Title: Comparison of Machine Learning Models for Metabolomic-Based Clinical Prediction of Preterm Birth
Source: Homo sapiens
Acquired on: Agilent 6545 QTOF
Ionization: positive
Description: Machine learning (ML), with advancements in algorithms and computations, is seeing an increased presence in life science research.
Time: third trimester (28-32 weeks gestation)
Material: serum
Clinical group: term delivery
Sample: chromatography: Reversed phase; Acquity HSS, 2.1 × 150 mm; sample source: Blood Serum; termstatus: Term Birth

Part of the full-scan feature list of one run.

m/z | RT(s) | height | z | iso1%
171.065 | 234 | 3.0e3 | - | -
256.024 | 234 | 8.8e2 | - | -
258.206 | 234 | 8.0e2 | - | -
191.044 | 234 | 1.5e3 | - | -
250.083 | 234 | 1.0e3 | - | -
233.126 | 235 | 5.9e3 | - | -
330.177 | 235 | 3.0e3 | 1 | 15
308.109 | 235 | 1.3e3 | - | -
240.158 | 235 | 1.1e3 | - | -
243.119 | 235 | 5.6e3 | 1 | 11
179.127 | 235 | 2.7e3 | - | -
359.166 | 235 | 2.0e3 | - | -
144.102 | 235 | 4.8e3 | 1 | 8
125.107 | 235 | 2.1e3 | - | -
88.039 | 235 | 1.5e3 | - | -
280.121 | 235 | 8.2e2 | - | -
208.094 | 236 | 1.5e3 | - | -
125.059 | 236 | 6.0e3 | 1 | 8
289.124 | 236 | 3.6e3 | - | -
147.040 | 236 | 2.3e3 | - | -
225.159 | 236 | 1.7e3 | - | -
190.084 | 236 | 1.5e3 | - | -
125.541 | 236 | 1.1e3 | - | -
191.029 | 236 | 2.0e3 | - | -
521.294 | 236 | 8.8e2 | 1 | 38
194.117 | 237 | 2.6e3 | 1 | 16
247.078 | 237 | 2.0e3 | - | -
327.200 | 237 | 1.8e3 | - | -
206.012 | 237 | 4.5e3 | 1 | 8
176.068 | 237 | 3.1e3 | - | -
303.132 | 237 | 2.5e3 | 1 | 17
255.169 | 237 | 1.8e3 | - | -
126.531 | 237 | 1.0e3 | - | -
160.133 | 237 | 7.9e2 | - | -
409.202 | 237 | 7.5e2 | - | -
104.049 | 237 | 7.5e2 | - | -
241.068 | 237 | 7.3e2 | - | -
80.507 | 238 | 3.3e3 | - | -
141.034 | 238 | 2.0e3 | - | -
144.042 | 238 | 9.3e2 | - | -
221.983 | 238 | 7.4e2 | - | -
192.063 | 238 | 4.0e3 | - | -
124.075 | 238 | 1.8e3 | - | -
345.177 | 238 | 1.6e3 | 1 | 23
77.038 | 238 | 1.4e3 | - | -
121.534 | 238 | 1.3e3 | - | -
170.081 | 238 | 1.2e3 | - | -
256.117 | 238 | 1.0e3 | - | -
207.070 | 238 | 1.0e3 | - | -
101.522 | 238 | 9.6e2 | - | -
163.039 | 238 | 1.4e3 | - | -
216.074 | 239 | 1.7e3 | - | -
165.091 | 239 | 9.5e2 | - | -
404.214 | 239 | 4.1e3 | - | -
183.062 | 239 | 2.2e3 | - | -
211.057 | 239 | 2.2e3 | - | -
257.098 | 239 | 1.9e3 | - | -
203.028 | 239 | 1.4e3 | - | -
218.138 | 239 | 1.3e3 | - | -
207.066 | 239 | 1.1e3 | - | -
229.141 | 239 | 8.0e2 | - | -
144.081 | 239 | 4.4e3 | 1 | 15
589.319 | 239 | 3.1e3 | - | -
543.277 | 239 | 1.6e3 | 1 | 34
499.251 | 239 | 1.2e3 | 1 | 25
388.219 | 240 | 3.7e3 | - | -
654.346 | 240 | 2.0e3 | 1 | 33
151.073 | 240 | 1.6e3 | - | -
501.266 | 240 | 1.4e3 | - | -
265.104 | 240 | 1.2e3 | - | -
427.230 | 240 | 8.6e2 | - | -
137.534 | 240 | 4.6e3 | - | -
189.013 | 240 | 4.6e3 | - | -
197.092 | 240 | 2.1e3 | - | -
283.114 | 240 | 1.6e3 | 1 | 22
138.066 | 240 | 1.1e3 | - | -
360.190 | 240 | 9.1e2 | - | -
279.039 | 240 | 8.6e2 | - | -
158.048 | 240 | 5.6e3 | 2 | 14
764.429 | 240 | 1.9e3 | - | -
612.334 | 240 | 1.1e3 | - | -
590.321 | 240 | 8.8e2 | - | -
154.049 | 240 | 8.7e2 | - | -
167.031 | 240 | 7.7e2 | - | -
559.308 | 241 | 3.0e3 | 1 | 29
386.203 | 241 | 2.2e3 | 1 | 26
305.147 | 241 | 1.9e3 | 1 | 18
839.450 | 241 | 1.0e3 | - | -
179.067 | 241 | 5.5e3 | 1 | 9
199.057 | 241 | 3.4e3 | - | -
728.382 | 241 | 1.7e3 | 1 | 33
95.085 | 241 | 1.2e3 | - | -
307.161 | 241 | 1.1e3 | - | -
192.100 | 241 | 1.1e3 | - | -
557.293 | 241 | 1.0e3 | 1 | 32
290.158 | 241 | 2.3e3 | - | -
226.106 | 241 | 1.6e3 | - | -
158.117 | 241 | 1.2e3 | - | -
255.120 | 242 | 3.7e3 | - | -
253.104 | 242 | 3.1e3 | - | -
